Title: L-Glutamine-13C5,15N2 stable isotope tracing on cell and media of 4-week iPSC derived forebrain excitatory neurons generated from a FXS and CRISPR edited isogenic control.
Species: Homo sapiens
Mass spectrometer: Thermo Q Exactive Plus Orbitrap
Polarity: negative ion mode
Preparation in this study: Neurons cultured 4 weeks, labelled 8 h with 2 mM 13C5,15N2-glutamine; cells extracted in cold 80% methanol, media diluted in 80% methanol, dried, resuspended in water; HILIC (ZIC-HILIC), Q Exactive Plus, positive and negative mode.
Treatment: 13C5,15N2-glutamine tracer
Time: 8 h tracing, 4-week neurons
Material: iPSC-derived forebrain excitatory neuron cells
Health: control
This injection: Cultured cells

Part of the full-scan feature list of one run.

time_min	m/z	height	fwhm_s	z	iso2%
5.99	402.108	9.6e4	16	-	-
6.01	267.066	7.3e5	14	1	3
6.01	126.091	1.1e5	14	-	-
6.01	198.113	8.7e4	6	-	-
6.01	538.206	4.2e5	13	1	-
6.03	99.008	7.7e5	14	-	-
6.03	579.240	1.9e5	10	1	8
6.03	180.102	1.5e5	13	-	-
6.03	156.102	1.3e5	10	-	-
6.03	213.186	9.2e4	19	-	-
6.03	440.142	2.2e5	10	1	-
6.03	452.090	1.3e5	11	-	-
6.05	71.012	1.9e5	29	-	-
6.05	489.035	1.0e5	24	-	-
6.05	180.063	9.5e4	10	-	-
6.08	300.107	3.8e5	13	1	-
6.08	212.075	1.0e5	27	-	-
6.08	262.068	9.6e4	10	-	-
6.10	411.057	4.1e5	26	1	12
6.10	299.079	3.3e5	20	-	-
6.13	278.118	9.4e4	4	-	-
6.15	117.020	3.0e5	7	-	-
6.15	121.059	1.3e5	36	-	-
6.15	119.035	9.6e4	6	-	-
6.15	186.042	8.6e4	7	-	-
6.20	186.113	2.8e5	26	-	-
6.20	103.039	1.3e5	46	-	-
6.22	100.984	1.3e5	77	-	-
6.22	116.927	1.1e5	69	-	-
6.22	129.018	8.9e4	12	-	-
6.27	254.105	3.7e5	13	-	-
6.27	162.959	1.9e5	29	-	-
6.27	299.066	1.4e5	26	-	-
6.27	214.109	1.2e5	33	-	-
6.27	122.054	1.2e5	7	-	-
6.27	217.084	1.1e5	13	-	-
6.27	106.036	1.1e5	13	-	-
6.27	228.932	1.1e5	13	-	-
6.27	164.057	1.0e5	19	-	-
6.27	221.068	1.0e5	6	-	-
6.27	194.905	9.8e4	16	-	-
6.29	117.020	3.1e5	7	-	-
6.29	109.003	1.1e5	19	-	-
6.29	194.083	1.0e5	9	-	-
6.29	107.060	9.3e4	17	-	-
6.34	239.071	2.4e5	23	1	-
6.34	116.066	1.7e5	6	-	-
6.34	141.030	1.3e5	32	-	-
6.37	352.065	2.9e5	13	1	-
6.37	171.040	9.4e4	14	-	-
6.37	152.001	9.4e4	6	-	-
6.39	220.083	4.3e5	13	1	-
6.39	94.003	3.8e5	22	-	-
6.39	117.020	3.7e5	7	-	-
6.39	116.066	2.1e5	9	-	-
6.39	104.024	2.0e5	23	-	-
6.39	265.148	1.7e5	70	-	-
6.39	136.014	1.4e5	16	-	-
6.39	192.077	1.4e5	27	-	-
6.39	84.019	1.3e5	23	-	-
6.39	206.068	1.2e5	24	-	-
6.39	100.998	1.1e5	7	-	-
6.39	168.077	1.0e5	23	-	-
6.39	92.013	1.0e5	17	-	-
6.39	90.970	9.7e4	33	-	-
6.39	80.010	8.9e4	17	-	-
6.41	152.046	4.8e5	34	-	-
6.41	160.062	3.7e5	23	-	-
6.41	162.078	3.0e5	26	-	-
6.41	255.133	2.9e5	13	1	-
6.41	121.087	2.3e5	13	-	-
6.41	173.957	2.3e5	29	-	-
6.41	187.073	1.9e5	23	-	-
6.41	215.094	1.9e5	34	-	-
6.41	187.097	1.6e5	26	-	-
6.41	152.082	1.3e5	24	-	-
6.41	164.065	1.3e5	16	-	-
6.41	262.029	1.0e5	9	-	-
6.41	204.052	8.9e4	9	-	-
6.41	174.030	8.8e4	24	-	-
6.44	202.073	7.6e5	27	-	-
6.44	210.078	6.7e5	27	-	-
6.44	154.946	6.4e5	30	-	-
6.44	201.078	5.9e5	27	-	-
6.44	225.089	5.7e5	13	-	-
6.44	228.089	5.1e5	3	1	-
6.44	188.057	4.7e5	27	-	-
6.44	147.030	4.1e5	27	-	-
6.44	174.078	4.0e5	34	-	-
6.44	142.040	3.9e5	26	-	-
6.44	155.035	3.8e5	34	-	-
6.44	230.104	3.8e5	30	-	-
6.44	199.062	3.7e5	27	-	-
6.44	200.057	3.6e5	34	-	-
6.44	243.100	3.6e5	7	-	-
6.44	159.030	3.5e5	27	-	-
6.44	255.100	3.4e5	3	-	-
6.44	115.029	3.4e5	10	-	-
6.44	229.084	3.2e5	3	-	-
6.44	239.105	3.1e5	7	-	-
